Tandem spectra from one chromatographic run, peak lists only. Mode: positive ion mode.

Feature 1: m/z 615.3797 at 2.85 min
| m/z | rel. int. |
|---|---|
| 133.0861 | 100 |
| 177.1148 | 77 |
| 89.0621 | 25 |
| 221.1361 | 19 |
| 283.1780 | 18 |
| 144.0768 | 17 |
| 287.1503 | 12 |
| 305.1586 | 10 |
| 523.2759 | 10 |
| 175.0970 | 10 |
| 613.3361 | 9 |
| 265.1671 | 9 |
| 463.2483 | 9 |
| 331.1679 | 7 |

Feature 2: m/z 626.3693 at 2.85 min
| m/z | rel. int. |
|---|---|
| 623.0366 | 100 |
| 624.0393 | 35 |
| 541.0117 | 9 |
| 133.0878 | 6 |
| 623.3441 | 6 |
| 177.1133 | 4 |
| 559.0229 | 4 |
| 622.0349 | 4 |
| 623.8512 | 4 |
| 478.9999 | 4 |
| 540.0057 | 3 |
| 477.0030 | 3 |
| 542.0137 | 3 |
| 477.9915 | 3 |

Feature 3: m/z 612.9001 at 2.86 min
| m/z | rel. int. |
|---|---|
| 133.0868 | 100 |
| 177.1131 | 76 |
| 221.1392 | 17 |
| 89.0605 | 16 |
| 283.1834 | 12 |
| 102.0711 | 11 |
| 175.0994 | 10 |
| 243.1213 | 10 |
| 611.3163 | 9 |
| 287.1475 | 7 |
| 239.1571 | 7 |
| 131.0694 | 6 |
| 393.2083 | 6 |
| 199.0942 | 6 |

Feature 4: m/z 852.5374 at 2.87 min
| m/z | rel. int. |
|---|---|
| 850.4942 | 100 |

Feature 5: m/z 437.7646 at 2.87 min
| m/z | rel. int. |
|---|---|
| 398.3401 | 100 |
| 399.3412 | 26 |
| 157.1026 | 11 |
| 133.1037 | 8 |
| 98.1002 | 8 |
| 339.2170 | 8 |
| 398.2215 | 7 |
| 137.0623 | 7 |
| 175.0060 | 7 |
| 158.9946 | 7 |
| 337.2056 | 6 |
| 87.0471 | 6 |
| 126.0474 | 6 |
| 98.0884 | 6 |

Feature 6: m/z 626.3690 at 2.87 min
| m/z | rel. int. |
|---|---|
| 623.0323 | 100 |
| 624.0338 | 36 |
| 541.0093 | 10 |
| 478.9919 | 5 |
| 622.0282 | 5 |
| 477.9915 | 4 |
| 540.0083 | 4 |
| 559.0161 | 4 |
| 476.9952 | 3 |
| 542.0141 | 3 |
| 177.1147 | 2 |
| 456.9885 | 2 |
| 468.2472 | 2 |
| 133.0841 | 2 |

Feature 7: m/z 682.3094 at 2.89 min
| m/z | rel. int. |
|---|---|
| 221.0815 | 100 |
| 207.0659 | 31 |
| 222.0845 | 11 |
| 179.0701 | 11 |
| 147.0443 | 8 |
| 623.2149 | 5 |
| 208.0700 | 4 |
| 175.0400 | 4 |
| 177.0549 | 4 |
| 145.0306 | 2 |
| 624.2203 | 2 |
| 403.1367 | 2 |
| 119.0494 | 2 |
| 180.0744 | 1 |

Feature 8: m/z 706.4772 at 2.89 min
| m/z | rel. int. |
|---|---|
| 704.4355 | 100 |
| 644.0029 | 91 |

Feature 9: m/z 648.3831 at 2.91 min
| m/z | rel. int. |
|---|---|
| 133.0869 | 100 |
| 177.1120 | 85 |
| 645.3517 | 45 |
| 144.0770 | 42 |
| 645.8552 | 39 |
| 646.3548 | 32 |
| 188.1031 | 30 |
| 221.1395 | 23 |
| 283.1753 | 19 |
| 391.1949 | 14 |
| 89.0600 | 14 |
| 613.3363 | 13 |
| 175.0988 | 12 |
| 646.8525 | 10 |

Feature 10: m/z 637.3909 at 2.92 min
| m/z | rel. int. |
|---|---|
| 133.0869 | 100 |
| 177.1144 | 51 |
| 221.1397 | 31 |
| 89.0599 | 22 |
| 283.1762 | 19 |
| 602.0195 | 13 |
| 144.0789 | 10 |
| 331.1715 | 9 |
| 199.0962 | 8 |
| 481.2610 | 7 |
| 134.0929 | 7 |
| 131.0717 | 7 |
| 525.2902 | 6 |
| 166.0885 | 6 |

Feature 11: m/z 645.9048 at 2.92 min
| m/z | rel. int. |
|---|---|
| 177.1120 | 100 |
| 133.0874 | 80 |
| 644.0070 | 40 |
| 221.1399 | 38 |
| 144.0778 | 37 |
| 89.0594 | 35 |
| 283.1786 | 25 |
| 166.0904 | 19 |
| 178.1171 | 16 |
| 188.1087 | 15 |
| 287.1499 | 13 |
| 525.2851 | 13 |
| 210.1156 | 12 |
| 507.2788 | 10 |

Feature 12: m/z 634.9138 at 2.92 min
| m/z | rel. int. |
|---|---|
| 133.0868 | 100 |
| 177.1127 | 44 |
| 89.0619 | 16 |
| 221.1420 | 14 |
| 283.1771 | 11 |
| 175.0971 | 9 |
| 613.3415 | 7 |
| 178.1143 | 5 |
| 102.0619 | 5 |
| 239.1569 | 5 |
| 298.1023 | 4 |
| 507.2712 | 4 |
| 265.1724 | 4 |
| 131.0558 | 4 |

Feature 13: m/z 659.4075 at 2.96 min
| m/z | rel. int. |
|---|---|
| 133.0871 | 100 |
| 177.1120 | 83 |
| 221.1388 | 32 |
| 89.0597 | 22 |
| 188.1036 | 12 |
| 283.1754 | 11 |
| 178.1177 | 10 |
| 166.0915 | 9 |
| 144.0778 | 8 |
| 175.0977 | 8 |
| 602.0273 | 8 |
| 391.1908 | 7 |
| 131.0728 | 7 |
| 375.2065 | 7 |

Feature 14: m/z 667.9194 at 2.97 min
| m/z | rel. int. |
|---|---|
| 133.0864 | 100 |
| 177.1140 | 65 |
| 188.1048 | 36 |
| 221.1385 | 31 |
| 622.0292 | 25 |
| 89.0601 | 24 |
| 144.0783 | 23 |
| 166.0902 | 15 |
| 283.1767 | 15 |
| 232.1297 | 13 |
| 657.3625 | 10 |
| 602.0279 | 10 |
| 265.1667 | 10 |
| 210.1140 | 9 |

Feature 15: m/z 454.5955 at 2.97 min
| m/z | rel. int. |
|---|---|
| 277.0974 | 100 |
| 251.0785 | 83 |
| 207.0551 | 60 |
| 133.0875 | 46 |
| 177.1130 | 46 |
| 196.0911 | 28 |
| 182.0587 | 22 |
| 189.0439 | 21 |
| 138.0329 | 21 |
| 221.1380 | 20 |
| 283.1789 | 18 |
| 181.0414 | 17 |
| 321.1210 | 17 |
| 365.1386 | 16 |

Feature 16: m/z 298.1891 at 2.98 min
| m/z | rel. int. |
|---|---|
| 285.1604 | 100 |
| 166.0858 | 48 |
| 272.1522 | 43 |
| 212.1306 | 41 |
| 286.1627 | 40 |
| 271.1453 | 38 |
| 213.1401 | 38 |
| 180.1016 | 32 |
| 225.1358 | 31 |
| 152.0692 | 28 |
| 211.1274 | 22 |
| 126.0889 | 21 |
| 226.1483 | 21 |
| 194.0844 | 20 |

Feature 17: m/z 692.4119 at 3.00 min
| m/z | rel. int. |
|---|---|
| 133.0863 | 100 |
| 177.1133 | 83 |
| 689.3804 | 83 |
| 689.8855 | 58 |
| 166.0907 | 45 |
| 188.1040 | 44 |
| 144.0778 | 44 |
| 690.3852 | 44 |
| 221.1378 | 42 |
| 210.1172 | 29 |
| 89.0601 | 24 |
| 602.0304 | 20 |
| 690.8770 | 16 |
| 232.1279 | 14 |

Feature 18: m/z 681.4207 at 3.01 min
| m/z | rel. int. |
|---|---|
| 133.0866 | 100 |
| 177.1122 | 77 |
| 89.0615 | 24 |
| 221.1394 | 18 |
| 283.1768 | 17 |
| 144.0768 | 16 |
| 166.0903 | 12 |
| 243.1201 | 11 |
| 221.0819 | 11 |
| 134.0908 | 10 |
| 131.0701 | 10 |
| 188.1047 | 9 |
| 117.0916 | 8 |
| 175.0981 | 8 |

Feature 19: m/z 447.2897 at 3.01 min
| m/z | rel. int. |
|---|---|
| 133.0851 | 100 |
| 89.0599 | 73 |
| 430.3284 | 30 |
| 177.1136 | 18 |
| 87.0447 | 17 |
| 102.0695 | 14 |
| 134.0919 | 13 |
| 221.1422 | 11 |
| 324.1471 | 11 |
| 431.3474 | 10 |
| 265.1347 | 10 |
| 159.0918 | 9 |
| 251.1212 | 9 |
| 146.0625 | 8 |

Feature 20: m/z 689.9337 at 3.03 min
| m/z | rel. int. |
|---|---|
| 133.0872 | 100 |
| 177.1131 | 53 |
| 221.1375 | 42 |
| 602.0225 | 29 |
| 283.1734 | 21 |
| 539.9984 | 20 |
| 309.1928 | 18 |
| 188.1040 | 17 |
| 166.0926 | 14 |
| 175.0966 | 14 |
| 622.0357 | 13 |
| 477.9991 | 13 |
| 134.0929 | 12 |
| 89.0581 | 12 |

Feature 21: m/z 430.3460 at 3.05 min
| m/z | rel. int. |
|---|---|
| 128.0717 | 100 |
| 161.1340 | 21 |
| 273.2245 | 20 |
| 255.2115 | 19 |
| 100.0793 | 7 |
| 162.1333 | 6 |
| 412.3208 | 6 |
| 156.1039 | 5 |
| 215.1792 | 5 |
| 274.2205 | 5 |
| 140.1059 | 4 |
| 413.3244 | 4 |
| 121.1020 | 4 |
| 129.0781 | 4 |

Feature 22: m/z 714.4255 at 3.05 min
| m/z | rel. int. |
|---|---|
| 133.0872 | 100 |
| 177.1135 | 80 |
| 188.1039 | 57 |
| 711.3945 | 56 |
| 166.0921 | 45 |
| 144.0776 | 45 |
| 711.8995 | 44 |
| 712.4095 | 34 |
| 221.1396 | 32 |
| 89.0592 | 25 |
| 232.1288 | 16 |
| 210.1184 | 12 |
| 199.0933 | 12 |

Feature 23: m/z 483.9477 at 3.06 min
| m/z | rel. int. |
|---|---|
| 481.9231 | 100 |
| 482.2561 | 92 |
| 251.0800 | 83 |
| 133.0875 | 76 |
| 207.0534 | 66 |
| 177.1131 | 62 |
| 277.0966 | 61 |
| 233.0703 | 43 |
| 221.1375 | 30 |
| 240.1156 | 27 |
| 144.0788 | 25 |
| 174.0701 | 24 |
| 181.0388 | 24 |
| 182.0609 | 21 |

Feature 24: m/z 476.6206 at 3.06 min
| m/z | rel. int. |
|---|---|
| 133.0870 | 100 |
| 177.1119 | 86 |
| 221.1405 | 49 |
| 251.0822 | 32 |
| 174.0769 | 22 |
| 188.0984 | 22 |
| 89.0588 | 17 |
| 196.0849 | 16 |
| 139.0517 | 16 |
| 283.1823 | 16 |
| 393.2089 | 15 |
| 207.0524 | 15 |
| 199.0957 | 15 |
| 152.0612 | 14 |

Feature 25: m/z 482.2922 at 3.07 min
| m/z | rel. int. |
|---|---|
| 251.0800 | 100 |
| 277.0961 | 97 |
| 133.0878 | 84 |
| 207.0549 | 68 |
| 177.1143 | 60 |
| 233.0697 | 57 |
| 221.1389 | 33 |
| 89.0597 | 32 |
| 240.1147 | 32 |
| 189.0468 | 31 |
| 181.0376 | 30 |
| 174.0753 | 30 |
| 138.0307 | 28 |
| 218.0981 | 26 |

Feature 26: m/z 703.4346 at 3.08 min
| m/z | rel. int. |
|---|---|
| 133.0872 | 100 |
| 177.1168 | 79 |
| 221.1410 | 21 |
| 644.0076 | 20 |
| 89.0595 | 20 |
| 283.1740 | 15 |
| 239.1529 | 13 |
| 117.0940 | 11 |
| 134.0921 | 10 |
| 701.4028 | 10 |
| 178.1168 | 9 |
| 463.2543 | 8 |
| 166.0928 | 8 |
| 327.2044 | 7 |

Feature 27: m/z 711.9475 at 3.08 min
| m/z | rel. int. |
|---|---|
| 177.1127 | 100 |
| 133.0871 | 90 |
| 283.1759 | 34 |
| 188.1025 | 33 |
| 221.1401 | 31 |
| 144.0813 | 19 |
| 331.1733 | 19 |
| 131.0685 | 17 |
| 166.0895 | 17 |
| 89.0612 | 16 |
| 251.0830 | 15 |
| 175.0992 | 11 |
| 419.2215 | 10 |
| 284.1726 | 10 |

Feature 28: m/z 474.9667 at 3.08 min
| m/z | rel. int. |
|---|---|
| 133.0883 | 100 |
| 177.1131 | 33 |
| 221.1398 | 20 |
| 89.0598 | 19 |
| 251.0839 | 19 |
| 196.0865 | 12 |
| 207.0605 | 11 |
| 218.0986 | 11 |
| 435.2296 | 11 |
| 134.0852 | 10 |
| 391.1869 | 10 |
| 239.1528 | 10 |
| 453.2054 | 9 |
| 339.2308 | 9 |

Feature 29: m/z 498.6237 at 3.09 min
| m/z | rel. int. |
|---|---|
| 496.5999 | 100 |
| 496.9341 | 89 |
| 133.0865 | 46 |
| 177.1139 | 39 |
| 251.0820 | 35 |
| 277.0978 | 30 |
| 207.0545 | 19 |
| 233.0715 | 18 |
| 166.0924 | 17 |
| 240.1121 | 16 |
| 144.0793 | 16 |
| 321.1219 | 16 |
| 218.1010 | 15 |
| 221.1400 | 14 |

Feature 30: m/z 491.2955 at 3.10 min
| m/z | rel. int. |
|---|---|
| 133.0868 | 100 |
| 177.1128 | 80 |
| 221.1406 | 23 |
| 89.0595 | 23 |
| 196.0868 | 19 |
| 437.2332 | 17 |
| 174.0741 | 16 |
| 144.0778 | 15 |
| 283.1721 | 14 |
| 251.0769 | 14 |
| 375.1995 | 12 |
| 166.0880 | 12 |
| 419.2233 | 12 |
| 393.2013 | 11 |

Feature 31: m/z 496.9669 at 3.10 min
| m/z | rel. int. |
|---|---|
| 133.0870 | 100 |
| 177.1136 | 84 |
| 251.0812 | 81 |
| 277.0973 | 61 |
| 207.0556 | 41 |
| 221.1390 | 38 |
| 144.0789 | 38 |
| 188.1047 | 38 |
| 218.0998 | 38 |
| 196.0882 | 36 |
| 89.0618 | 31 |
| 233.0734 | 31 |
| 174.0752 | 24 |
| 240.1152 | 23 |

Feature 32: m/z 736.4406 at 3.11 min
| m/z | rel. int. |
|---|---|
| 133.0858 | 100 |
| 733.4047 | 65 |
| 144.0776 | 59 |
| 177.1131 | 58 |
| 166.0920 | 48 |
| 89.0614 | 40 |
| 733.9064 | 39 |
| 221.1403 | 32 |
| 734.4051 | 29 |
| 188.1052 | 21 |
| 178.1166 | 14 |
| 175.0944 | 14 |
| 265.1638 | 13 |
| 134.0923 | 13 |

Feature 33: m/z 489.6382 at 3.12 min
| m/z | rel. int. |
|---|---|
| 133.0868 | 100 |
| 177.1139 | 63 |
| 89.0608 | 52 |
| 277.0954 | 25 |
| 481.2614 | 21 |
| 251.0824 | 17 |
| 174.0730 | 15 |
| 199.0915 | 14 |
| 178.1192 | 14 |
| 207.0588 | 13 |
| 221.1399 | 12 |
| 233.0691 | 12 |
| 419.2242 | 11 |
| 435.2196 | 11 |

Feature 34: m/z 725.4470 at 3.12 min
| m/z | rel. int. |
|---|---|
| 133.0849 | 100 |
| 177.1137 | 82 |
| 89.0606 | 21 |
| 283.1794 | 18 |
| 331.1692 | 14 |
| 221.1394 | 14 |
| 175.0941 | 12 |
| 178.1136 | 11 |
| 144.0766 | 11 |
| 265.1658 | 10 |
| 683.3832 | 8 |
| 569.3083 | 8 |
| 117.0910 | 8 |
| 391.1968 | 8 |

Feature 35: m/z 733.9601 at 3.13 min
| m/z | rel. int. |
|---|---|
| 133.0866 | 100 |
| 177.1124 | 49 |
| 144.0778 | 21 |
| 221.1391 | 19 |
| 283.1751 | 18 |
| 188.1070 | 15 |
| 175.0955 | 11 |
| 89.0598 | 11 |
| 219.1274 | 9 |
| 146.0979 | 7 |
| 622.0363 | 7 |
| 166.0944 | 7 |
| 463.2465 | 6 |
| 504.6666 | 6 |

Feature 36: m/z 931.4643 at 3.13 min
| m/z | rel. int. |
|---|---|
| 639.3407 | 100 |
| 222.1133 | 88 |
| 293.1871 | 80 |
| 219.1498 | 67 |
| 621.3268 | 67 |
| 640.3384 | 42 |
| 147.0450 | 34 |
| 291.1703 | 33 |
| 439.2685 | 30 |
| 293.1060 | 26 |
| 622.3289 | 21 |
| 440.2613 | 19 |
| 457.2839 | 17 |
| 294.1852 | 15 |

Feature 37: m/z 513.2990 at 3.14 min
| m/z | rel. int. |
|---|---|
| 511.6118 | 100 |
| 511.2780 | 96 |
| 133.0872 | 50 |
| 177.1130 | 36 |
| 277.0984 | 26 |
| 251.0812 | 25 |
| 144.0777 | 21 |
| 207.0556 | 18 |
| 233.0717 | 16 |
| 221.1404 | 14 |
| 188.1054 | 13 |
| 166.0921 | 12 |
| 196.0869 | 11 |
| 218.1008 | 10 |

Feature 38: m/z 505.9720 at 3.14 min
| m/z | rel. int. |
|---|---|
| 133.0866 | 100 |
| 177.1134 | 69 |
| 221.1385 | 30 |
| 89.0602 | 27 |
| 144.0783 | 23 |
| 174.0726 | 18 |
| 283.1744 | 15 |
| 166.0909 | 14 |
| 277.0989 | 13 |
| 251.0769 | 12 |
| 188.1039 | 11 |
| 196.0887 | 11 |
| 207.0535 | 10 |
| 481.2641 | 10 |

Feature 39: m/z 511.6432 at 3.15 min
| m/z | rel. int. |
|---|---|
| 133.0858 | 100 |
| 177.1131 | 94 |
| 277.0964 | 52 |
| 251.0837 | 47 |
| 144.0772 | 45 |
| 166.0931 | 33 |
| 188.1044 | 32 |
| 207.0551 | 32 |
| 196.0874 | 30 |
| 221.1386 | 30 |
| 147.0379 | 26 |
| 233.0690 | 26 |
| 89.0610 | 24 |
| 218.1013 | 22 |

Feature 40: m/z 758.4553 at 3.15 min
| m/z | rel. int. |
|---|---|
| 133.0859 | 100 |
| 177.1135 | 72 |
| 144.0783 | 59 |
| 755.4191 | 56 |
| 755.9221 | 35 |
| 89.0611 | 31 |
| 188.1050 | 29 |
| 221.1385 | 24 |
| 210.1200 | 22 |
| 166.0930 | 21 |
| 756.4306 | 18 |
| 283.1718 | 18 |
| 175.0979 | 17 |
| 178.1169 | 11 |

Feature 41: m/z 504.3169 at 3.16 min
| m/z | rel. int. |
|---|---|
| 133.0859 | 100 |
| 177.1128 | 79 |
| 89.0594 | 53 |
| 221.1389 | 24 |
| 283.1779 | 21 |
| 251.0790 | 17 |
| 139.0555 | 14 |
| 277.0960 | 13 |
| 144.0782 | 11 |
| 481.2550 | 11 |
| 305.1600 | 10 |
| 375.2049 | 10 |
| 131.0698 | 9 |
| 178.1181 | 9 |

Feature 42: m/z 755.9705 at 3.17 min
| m/z | rel. int. |
|---|---|
| 133.0873 | 100 |
| 177.1135 | 40 |
| 89.0613 | 19 |
| 221.1435 | 13 |
| 117.0930 | 10 |
| 146.0979 | 8 |
| 283.1832 | 8 |
| 115.0729 | 7 |
| 87.0456 | 6 |
| 210.1136 | 6 |
| 124.0810 | 6 |
| 144.0774 | 6 |
| 175.0969 | 6 |
| 199.0954 | 5 |

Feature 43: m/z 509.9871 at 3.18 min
| m/z | rel. int. |
|---|---|
| 133.0865 | 100 |
| 177.1146 | 56 |
| 89.0600 | 25 |
| 481.2631 | 18 |
| 221.1397 | 17 |
| 393.2100 | 17 |
| 437.2348 | 16 |
| 349.1854 | 13 |
| 283.1781 | 10 |
| 251.0778 | 8 |
| 331.1708 | 8 |
| 134.0930 | 7 |
| 87.0460 | 7 |
| 305.1567 | 7 |

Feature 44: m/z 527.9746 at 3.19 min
| m/z | rel. int. |
|---|---|
| 525.9506 | 100 |
| 526.2857 | 91 |
| 133.0878 | 35 |
| 177.1140 | 34 |
| 144.0766 | 20 |
| 251.0804 | 19 |
| 277.0974 | 17 |
| 166.0911 | 16 |
| 188.1056 | 13 |
| 221.1390 | 13 |
| 207.0560 | 11 |
| 89.0591 | 11 |
| 160.0479 | 9 |
| 233.0715 | 9 |

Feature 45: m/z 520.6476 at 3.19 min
| m/z | rel. int. |
|---|---|
| 133.0867 | 100 |
| 177.1117 | 78 |
| 221.1409 | 26 |
| 144.0775 | 24 |
| 89.0602 | 23 |
| 174.0746 | 17 |
| 283.1774 | 14 |
| 277.0947 | 14 |
| 188.1033 | 13 |
| 375.1967 | 12 |
| 152.0593 | 11 |
| 481.2651 | 10 |
| 166.0893 | 10 |
| 251.0815 | 10 |

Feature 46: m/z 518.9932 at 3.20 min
| m/z | rel. int. |
|---|---|
| 133.0856 | 100 |
| 177.1128 | 81 |
| 89.0604 | 36 |
| 221.1351 | 21 |
| 283.1752 | 20 |
| 144.0755 | 15 |
| 102.0695 | 14 |
| 481.2561 | 14 |
| 188.1046 | 14 |
| 207.0527 | 13 |
| 174.0756 | 12 |
| 435.2195 | 12 |
| 178.1187 | 12 |
| 152.0610 | 11 |

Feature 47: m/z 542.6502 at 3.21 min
| m/z | rel. int. |
|---|---|
| 540.9616 | 100 |
| 540.6276 | 93 |
| 133.0862 | 40 |
| 144.0787 | 27 |
| 177.1124 | 25 |
| 166.0917 | 19 |
| 207.0578 | 15 |
| 221.1398 | 15 |
| 251.0819 | 14 |
| 188.1047 | 13 |
| 277.0951 | 12 |
| 210.1155 | 12 |
| 160.0494 | 9 |
| 240.1157 | 8 |

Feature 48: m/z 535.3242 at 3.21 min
| m/z | rel. int. |
|---|---|
| 133.0862 | 100 |
| 177.1132 | 91 |
| 144.0779 | 29 |
| 188.1046 | 28 |
| 221.1406 | 27 |
| 89.0609 | 26 |
| 166.0917 | 26 |
| 283.1750 | 18 |
| 174.0738 | 17 |
| 481.2623 | 16 |
| 525.2885 | 14 |
| 152.0599 | 14 |
| 277.0997 | 13 |
| 178.1178 | 13 |

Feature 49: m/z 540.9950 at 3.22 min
| m/z | rel. int. |
|---|---|
| 133.0867 | 100 |
| 177.1131 | 96 |
| 144.0783 | 57 |
| 166.0911 | 39 |
| 188.1037 | 30 |
| 210.1178 | 28 |
| 251.0806 | 27 |
| 221.1389 | 26 |
| 277.0965 | 24 |
| 526.2858 | 20 |
| 196.0878 | 19 |
| 218.1017 | 18 |
| 174.0747 | 18 |
| 232.1301 | 18 |

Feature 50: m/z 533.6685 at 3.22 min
| m/z | rel. int. |
|---|---|
| 133.0872 | 100 |
| 177.1129 | 84 |
| 221.1386 | 29 |
| 166.0903 | 22 |
| 144.0788 | 22 |
| 188.1051 | 21 |
| 89.0605 | 20 |
| 283.1750 | 17 |
| 174.0729 | 16 |
| 481.2622 | 12 |
| 375.1957 | 11 |
| 349.1825 | 11 |
| 287.1480 | 10 |
| 152.0618 | 10 |

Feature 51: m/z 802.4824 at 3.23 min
| m/z | rel. int. |
|---|---|
| 133.0875 | 100 |
| 177.1146 | 81 |
| 144.0792 | 57 |
| 221.1411 | 49 |
| 188.1095 | 37 |
| 166.0909 | 35 |
| 283.1758 | 30 |
| 799.4436 | 27 |
| 800.4624 | 25 |
| 175.0978 | 20 |
| 799.9501 | 20 |
| 134.0893 | 18 |
| 210.1191 | 17 |
| 309.1849 | 17 |

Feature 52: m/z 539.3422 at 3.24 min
| m/z | rel. int. |
|---|---|
| 133.0859 | 100 |
| 177.1129 | 70 |
| 277.0974 | 33 |
| 188.1053 | 31 |
| 166.0931 | 27 |
| 251.0831 | 27 |
| 144.0797 | 26 |
| 221.1387 | 26 |
| 89.0595 | 25 |
| 283.1740 | 20 |
| 525.2886 | 19 |
| 207.0550 | 18 |
| 196.0908 | 17 |
| 479.2461 | 15 |

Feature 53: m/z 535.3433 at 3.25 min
| m/z | rel. int. |
|---|---|
| 133.0867 | 100 |
| 177.1127 | 43 |
| 89.0599 | 40 |
| 87.0445 | 14 |
| 102.0698 | 12 |
| 239.1514 | 9 |
| 124.0814 | 8 |
| 134.0891 | 8 |
| 221.1397 | 7 |
| 131.0723 | 6 |
| 283.1744 | 5 |
| 111.0753 | 5 |
| 80.0550 | 4 |
| 175.0979 | 4 |

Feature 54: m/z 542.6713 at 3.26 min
| m/z | rel. int. |
|---|---|
| 133.0864 | 100 |
| 177.1134 | 66 |
| 89.0606 | 29 |
| 525.2879 | 19 |
| 481.2643 | 18 |
| 437.2393 | 17 |
| 393.2136 | 17 |
| 221.1401 | 15 |
| 102.0678 | 15 |
| 349.1832 | 14 |
| 124.0814 | 10 |
| 146.0943 | 9 |
| 87.0462 | 8 |
| 305.1620 | 8 |

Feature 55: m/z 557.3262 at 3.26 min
| m/z | rel. int. |
|---|---|
| 555.6387 | 100 |
| 555.3036 | 95 |
| 133.0863 | 54 |
| 177.1125 | 40 |
| 144.0789 | 31 |
| 166.0925 | 28 |
| 188.1050 | 27 |
| 89.0610 | 16 |
| 251.0807 | 15 |
| 210.1181 | 14 |
| 221.1405 | 14 |
| 283.1758 | 10 |
| 277.0971 | 10 |

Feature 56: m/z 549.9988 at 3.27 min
| m/z | rel. int. |
|---|---|
| 133.0876 | 100 |
| 177.1136 | 76 |
| 221.1398 | 32 |
| 144.0789 | 26 |
| 89.0608 | 22 |
| 283.1760 | 20 |
| 188.1060 | 16 |
| 481.2601 | 13 |
| 525.2868 | 12 |
| 166.0910 | 11 |
| 196.0867 | 10 |
| 124.0815 | 10 |
| 134.0889 | 10 |
| 174.0741 | 10 |

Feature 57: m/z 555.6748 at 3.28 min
| m/z | rel. int. |
|---|---|
| 133.0866 | 100 |
| 177.1137 | 60 |
| 221.1400 | 25 |
| 144.0785 | 21 |
| 89.0610 | 21 |
| 188.1050 | 15 |
| 437.2398 | 15 |
| 525.2867 | 14 |
| 393.2157 | 13 |
| 102.0694 | 13 |
| 349.1824 | 12 |
| 277.0962 | 12 |
| 131.0702 | 9 |
| 251.0812 | 9 |

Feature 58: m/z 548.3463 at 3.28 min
| m/z | rel. int. |
|---|---|
| 133.0868 | 100 |
| 177.1142 | 47 |
| 89.0606 | 35 |
| 221.1401 | 13 |
| 102.0681 | 8 |
| 124.0823 | 8 |
| 283.1758 | 7 |
| 117.0903 | 7 |
| 134.0889 | 6 |
| 239.1522 | 6 |
| 146.0959 | 6 |
| 178.1191 | 5 |
| 87.0428 | 5 |
| 144.0805 | 5 |

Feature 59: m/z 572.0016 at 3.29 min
| m/z | rel. int. |
|---|---|
| 570.3118 | 100 |
| 569.9783 | 97 |
| 133.0876 | 40 |
| 177.1137 | 31 |
| 166.0911 | 24 |
| 188.1048 | 22 |
| 144.0776 | 22 |
| 221.1397 | 11 |
| 210.1175 | 10 |
| 232.1313 | 9 |
| 251.0840 | 8 |
| 89.0608 | 8 |
| 569.3141 | 6 |

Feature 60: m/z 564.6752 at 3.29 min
| m/z | rel. int. |
|---|---|
| 133.0864 | 100 |
| 177.1134 | 89 |
| 144.0779 | 42 |
| 166.0919 | 33 |
| 221.1398 | 32 |
| 188.1035 | 26 |
| 89.0594 | 25 |
| 196.0876 | 18 |
| 283.1754 | 16 |
| 152.0619 | 12 |
| 210.1173 | 12 |
| 174.0743 | 11 |
| 287.1477 | 11 |
| 331.1717 | 11 |

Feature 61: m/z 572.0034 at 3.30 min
| m/z | rel. int. |
|---|---|
| 570.3134 | 100 |
| 569.9796 | 70 |
| 133.0870 | 53 |
| 177.1136 | 43 |
| 144.0792 | 31 |
| 188.1059 | 19 |
| 166.0912 | 18 |
| 89.0607 | 15 |
| 221.1404 | 12 |
| 251.0808 | 11 |
| 210.1178 | 10 |
| 277.0952 | 8 |
| 283.1764 | 7 |
| 569.3128 | 7 |

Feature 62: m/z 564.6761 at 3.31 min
| m/z | rel. int. |
|---|---|
| 133.0864 | 100 |
| 177.1129 | 90 |
| 89.0600 | 35 |
| 144.0771 | 30 |
| 221.1402 | 30 |
| 166.0896 | 20 |
| 283.1765 | 18 |
| 188.1025 | 14 |
| 102.0681 | 12 |
| 199.0970 | 11 |
| 525.2866 | 10 |
| 375.2015 | 10 |
| 251.0795 | 10 |
| 131.0717 | 9 |

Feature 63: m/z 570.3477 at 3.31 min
| m/z | rel. int. |
|---|---|
| 133.0868 | 100 |
| 177.1135 | 95 |
| 144.0788 | 41 |
| 166.0919 | 31 |
| 221.1388 | 22 |
| 89.0602 | 20 |
| 188.1052 | 19 |
| 210.1156 | 15 |
| 283.1771 | 15 |
| 393.2089 | 14 |
| 102.0679 | 13 |
| 437.2397 | 11 |
| 481.2614 | 11 |
| 251.0821 | 11 |

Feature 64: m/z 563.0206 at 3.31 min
| m/z | rel. int. |
|---|---|
| 133.0868 | 100 |
| 177.1139 | 55 |
| 89.0607 | 31 |
| 221.1386 | 14 |
| 283.1759 | 12 |
| 102.0662 | 10 |
| 124.0810 | 8 |
| 131.0712 | 8 |
| 144.0793 | 7 |
| 87.0403 | 6 |
| 166.0895 | 6 |
| 239.1504 | 5 |
| 117.0896 | 5 |
| 393.2086 | 5 |

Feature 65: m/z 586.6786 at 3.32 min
| m/z | rel. int. |
|---|---|
| 584.6537 | 100 |
| 584.9879 | 89 |
| 133.0862 | 47 |
| 177.1123 | 38 |
| 144.0781 | 34 |
| 166.0922 | 23 |
| 188.1048 | 22 |
| 89.0599 | 16 |
| 210.1182 | 14 |
| 221.1401 | 14 |
| 558.0144 | 9 |
| 254.1419 | 8 |

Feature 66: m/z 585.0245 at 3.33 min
| m/z | rel. int. |
|---|---|
| 133.0857 | 100 |
| 177.1124 | 77 |
| 188.1044 | 47 |
| 144.0765 | 45 |
| 166.0904 | 44 |
| 221.1390 | 26 |
| 210.1156 | 26 |
| 89.0601 | 21 |
| 558.0201 | 18 |
| 277.0949 | 15 |
| 232.1280 | 15 |
| 199.0956 | 14 |
| 283.1714 | 14 |
| 251.0793 | 13 |

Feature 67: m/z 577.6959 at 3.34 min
| m/z | rel. int. |
|---|---|
| 133.0867 | 100 |
| 177.1120 | 74 |
| 221.1373 | 30 |
| 89.0603 | 22 |
| 144.0795 | 19 |
| 166.0911 | 19 |
| 188.1048 | 15 |
| 283.1768 | 14 |
| 569.3165 | 10 |
| 175.0983 | 8 |
| 437.2328 | 8 |
| 134.0910 | 8 |
| 393.2080 | 8 |
| 287.1461 | 8 |

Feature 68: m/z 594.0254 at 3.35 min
| m/z | rel. int. |
|---|---|
| 133.0868 | 100 |
| 177.1133 | 96 |
| 89.0608 | 39 |
| 221.1381 | 29 |
| 144.0784 | 28 |
| 188.1039 | 24 |
| 283.1773 | 19 |
| 199.0922 | 17 |
| 437.2278 | 14 |
| 166.0934 | 12 |
| 196.0880 | 12 |
| 569.3100 | 12 |
| 174.0745 | 11 |
| 134.0909 | 11 |

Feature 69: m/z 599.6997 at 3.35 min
| m/z | rel. int. |
|---|---|
| 133.0861 | 100 |
| 177.1122 | 92 |
| 144.0781 | 77 |
| 188.1052 | 50 |
| 166.0919 | 46 |
| 210.1170 | 32 |
| 221.1398 | 31 |
| 232.1303 | 25 |
| 89.0593 | 22 |
| 254.1427 | 15 |
| 569.3155 | 14 |

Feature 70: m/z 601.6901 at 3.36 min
| m/z | rel. int. |
|---|---|
| 599.6611 | 100 |
| 599.3283 | 86 |
| 599.9979 | 64 |
| 133.0872 | 63 |
| 177.1137 | 61 |
| 144.0783 | 49 |
| 188.1046 | 35 |
| 166.0922 | 27 |
| 210.1178 | 17 |
| 221.1353 | 15 |
| 283.1756 | 10 |
| 232.1304 | 10 |
| 251.0825 | 9 |

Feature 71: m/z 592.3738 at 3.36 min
| m/z | rel. int. |
|---|---|
| 133.0864 | 100 |
| 177.1130 | 74 |
| 166.0918 | 29 |
| 221.1388 | 29 |
| 188.1046 | 26 |
| 89.0595 | 24 |
| 144.0784 | 22 |
| 283.1761 | 17 |
| 174.0748 | 14 |
| 287.1506 | 12 |
| 569.3086 | 10 |
| 131.0696 | 10 |
| 210.1178 | 10 |
| 349.1875 | 9 |

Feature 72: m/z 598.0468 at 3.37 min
| m/z | rel. int. |
|---|---|
| 133.0867 | 100 |
| 177.1145 | 64 |
| 144.0776 | 38 |
| 221.1385 | 33 |
| 166.0931 | 25 |
| 188.1043 | 22 |
| 89.0604 | 21 |
| 210.1188 | 18 |
| 283.1780 | 15 |
| 232.1319 | 12 |
| 178.1171 | 12 |
| 277.0970 | 10 |
| 196.0863 | 10 |
| 251.0805 | 10 |

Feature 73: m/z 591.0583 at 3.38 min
| m/z | rel. int. |
|---|---|
| 133.0870 | 100 |
| 177.1128 | 54 |
| 221.1417 | 16 |
| 89.0598 | 10 |
| 283.1727 | 9 |
| 131.0711 | 7 |
| 102.0678 | 7 |
| 481.2617 | 6 |
| 175.1006 | 6 |
| 331.1725 | 5 |
| 569.3091 | 5 |
| 210.1177 | 5 |
| 243.1227 | 5 |
| 419.2261 | 5 |

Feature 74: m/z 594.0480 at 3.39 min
| m/z | rel. int. |
|---|---|
| 133.0866 | 100 |
| 177.1137 | 44 |
| 89.0608 | 43 |
| 102.0687 | 19 |
| 87.0453 | 14 |
| 221.1400 | 10 |
| 117.0939 | 9 |
| 134.0894 | 9 |
| 124.0803 | 8 |
| 239.1503 | 7 |
| 175.0965 | 7 |
| 80.0568 | 6 |
| 131.0711 | 5 |
| 111.0742 | 5 |

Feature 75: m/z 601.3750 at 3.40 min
| m/z | rel. int. |
|---|---|
| 133.0868 | 100 |
| 177.1128 | 59 |
| 89.0604 | 23 |
| 221.1400 | 22 |
| 437.2374 | 13 |
| 349.1804 | 13 |
| 283.1754 | 13 |
| 144.0784 | 12 |
| 178.1164 | 12 |
| 393.2115 | 11 |
| 124.0839 | 9 |
| 175.0960 | 9 |
| 146.0960 | 8 |
| 239.1502 | 8 |

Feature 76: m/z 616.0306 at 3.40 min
| m/z | rel. int. |
|---|---|
| 177.1138 | 100 |
| 133.0864 | 74 |
| 614.0031 | 49 |
| 614.3312 | 49 |
| 144.0795 | 39 |
| 210.1165 | 39 |
| 89.0604 | 35 |
| 166.0910 | 34 |
| 188.1031 | 29 |
| 283.1742 | 24 |
| 221.1394 | 24 |
| 613.3398 | 19 |
| 251.0854 | 17 |
| 175.0968 | 16 |

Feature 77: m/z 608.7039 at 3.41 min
| m/z | rel. int. |
|---|---|
| 177.1132 | 100 |
| 133.0867 | 98 |
| 89.0599 | 23 |
| 221.1398 | 23 |
| 144.0785 | 18 |
| 283.1776 | 15 |
| 166.0926 | 13 |
| 178.1152 | 12 |
| 188.1034 | 11 |
| 210.1173 | 11 |
| 287.1449 | 11 |
| 87.0462 | 11 |
| 309.1897 | 10 |
| 180.0991 | 10 |

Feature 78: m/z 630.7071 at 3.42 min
| m/z | rel. int. |
|---|---|
| 133.0863 | 100 |
| 629.0167 | 97 |
| 177.1132 | 91 |
| 628.6846 | 88 |
| 144.0777 | 65 |
| 188.1039 | 64 |
| 166.0918 | 56 |
| 210.1184 | 42 |
| 89.0598 | 35 |
| 232.1317 | 30 |
| 283.1783 | 25 |
| 221.1417 | 19 |
| 277.0977 | 18 |
| 287.1480 | 17 |

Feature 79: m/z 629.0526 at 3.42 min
| m/z | rel. int. |
|---|---|
| 133.0866 | 100 |
| 177.1133 | 92 |
| 188.1031 | 52 |
| 166.0921 | 43 |
| 144.0779 | 39 |
| 210.1159 | 34 |
| 221.1375 | 29 |
| 89.0600 | 25 |
| 232.1292 | 19 |
| 254.1444 | 15 |
| 218.1021 | 13 |
| 178.1179 | 13 |
| 375.1990 | 13 |
| 283.1736 | 12 |

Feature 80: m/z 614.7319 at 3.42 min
| m/z | rel. int. |
|---|---|
| 133.0860 | 100 |
| 177.1135 | 96 |
| 89.0617 | 38 |
| 221.1392 | 28 |
| 481.2657 | 18 |
| 437.2348 | 16 |
| 393.2117 | 16 |
| 102.0685 | 16 |
| 349.1836 | 15 |
| 283.1754 | 14 |
| 87.0432 | 13 |
| 166.0895 | 11 |
| 265.1660 | 11 |
| 287.1432 | 11 |

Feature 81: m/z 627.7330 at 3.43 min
| m/z | rel. int. |
|---|---|
| 133.0854 | 100 |
| 177.1118 | 57 |
| 188.1040 | 55 |
| 624.0295 | 41 |
| 166.0906 | 41 |
| 625.0342 | 37 |
| 144.0777 | 35 |
| 283.1780 | 34 |
| 221.1376 | 31 |
| 210.1198 | 20 |
| 175.0939 | 19 |
| 89.0626 | 17 |
| 232.1306 | 16 |
| 613.3442 | 15 |

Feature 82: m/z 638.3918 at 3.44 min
| m/z | rel. int. |
|---|---|
| 133.0869 | 100 |
| 177.1138 | 96 |
| 602.0219 | 76 |
| 283.1761 | 28 |
| 144.0807 | 25 |
| 166.0880 | 24 |
| 613.3286 | 23 |
| 221.1384 | 22 |
| 199.0941 | 16 |
| 89.0599 | 15 |
| 134.0884 | 15 |
| 265.1718 | 15 |
| 287.1477 | 15 |
| 188.1088 | 14 |

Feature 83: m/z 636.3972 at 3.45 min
| m/z | rel. int. |
|---|---|
| 133.0854 | 100 |
| 177.1130 | 99 |
| 221.1395 | 35 |
| 89.0614 | 26 |
| 283.1791 | 22 |
| 144.0791 | 18 |
| 188.1080 | 16 |
| 178.1147 | 14 |
| 102.0669 | 14 |
| 199.0926 | 12 |
| 463.2613 | 11 |
| 166.0925 | 11 |
| 569.3247 | 10 |
| 393.2118 | 10 |

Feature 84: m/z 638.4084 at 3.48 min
| m/z | rel. int. |
|---|---|
| 133.0868 | 100 |
| 177.1138 | 41 |
| 89.0602 | 20 |
| 602.0210 | 18 |
| 221.1404 | 15 |
| 87.0438 | 12 |
| 239.1497 | 9 |
| 102.0678 | 9 |
| 131.0695 | 7 |
| 113.0571 | 7 |
| 144.0780 | 6 |
| 175.0995 | 5 |
| 80.0533 | 5 |
| 117.0944 | 5 |

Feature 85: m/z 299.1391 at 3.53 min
| m/z | rel. int. |
|---|---|
| 107.0496 | 100 |
| 133.0655 | 44 |
| 145.0651 | 39 |
| 105.0703 | 14 |
| 149.0616 | 9 |
| 134.0694 | 9 |
| 159.0844 | 8 |
| 248.0827 | 8 |
| 108.0534 | 8 |
| 121.0659 | 6 |
| 235.1150 | 5 |
| 217.0952 | 5 |
| 173.0646 | 5 |
| 144.0576 | 5 |

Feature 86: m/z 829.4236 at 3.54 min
| m/z | rel. int. |
|---|---|
| 250.1555 | 100 |
| 251.1604 | 16 |
| 338.1850 | 13 |
| 120.0816 | 12 |
| 310.1920 | 11 |
| 356.1976 | 8 |
| 312.2096 | 7 |
| 146.0615 | 7 |
| 723.3403 | 6 |
| 293.1242 | 5 |
| 222.1600 | 4 |
| 339.1962 | 4 |
| 724.3574 | 3 |
| 475.2105 | 3 |

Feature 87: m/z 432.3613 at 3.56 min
| m/z | rel. int. |
|---|---|
| 414.3354 | 100 |
| 415.3430 | 31 |
| 416.3536 | 24 |
| 112.0756 | 14 |
| 161.1330 | 13 |
| 273.2207 | 10 |
| 255.2128 | 8 |
| 396.3243 | 6 |
| 415.2975 | 6 |
| 251.0738 | 5 |
| 398.3450 | 5 |
| 159.1200 | 5 |
| 207.0599 | 5 |
| 417.3433 | 4 |

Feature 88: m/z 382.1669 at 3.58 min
| m/z | rel. int. |
|---|---|
| 182.0504 | 100 |
| 250.1130 | 52 |
| 194.0507 | 31 |
| 251.1162 | 7 |
| 183.0529 | 5 |
| 184.0444 | 4 |
| 134.0488 | 3 |
| 165.0223 | 2 |
| 195.0556 | 1 |
| 311.1902 | 1 |
| 331.2112 | 1 |
| 121.0624 | 1 |
| 167.0229 | 1 |

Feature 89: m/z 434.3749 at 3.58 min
| m/z | rel. int. |
|---|---|
| 414.3367 | 100 |
| 415.3394 | 36 |
| 416.3474 | 27 |
| 161.1346 | 12 |
| 112.0751 | 11 |
| 255.2076 | 8 |
| 414.2893 | 7 |
| 124.1108 | 7 |
| 417.3503 | 7 |
| 398.3394 | 6 |
| 273.2197 | 6 |
| 142.1265 | 4 |
| 416.3079 | 4 |
| 121.1014 | 4 |

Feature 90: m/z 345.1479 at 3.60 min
| m/z | rel. int. |
|---|---|
| 201.0472 | 100 |
| 166.0784 | 58 |
| 203.0444 | 28 |
| 165.0707 | 22 |
| 202.0513 | 13 |
| 167.0815 | 9 |
| 193.0793 | 4 |
| 183.0800 | 2 |
| 199.0350 | 2 |
| 204.0453 | 2 |

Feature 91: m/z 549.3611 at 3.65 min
| m/z | rel. int. |
|---|---|
| 301.1918 | 100 |
| 424.2605 | 94 |
| 426.2758 | 88 |
| 425.2639 | 29 |
| 427.2785 | 27 |
| 300.1850 | 22 |
| 302.1922 | 14 |
| 166.0892 | 11 |
| 299.1707 | 10 |
| 180.1030 | 5 |
| 428.2797 | 4 |
| 303.1721 | 4 |
| 426.2127 | 4 |
| 494.0083 | 4 |

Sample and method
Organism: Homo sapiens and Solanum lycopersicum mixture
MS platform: maXis
Serum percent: 50
Extract: 70/30 methanol/water, SPE Oasis HLB
Material: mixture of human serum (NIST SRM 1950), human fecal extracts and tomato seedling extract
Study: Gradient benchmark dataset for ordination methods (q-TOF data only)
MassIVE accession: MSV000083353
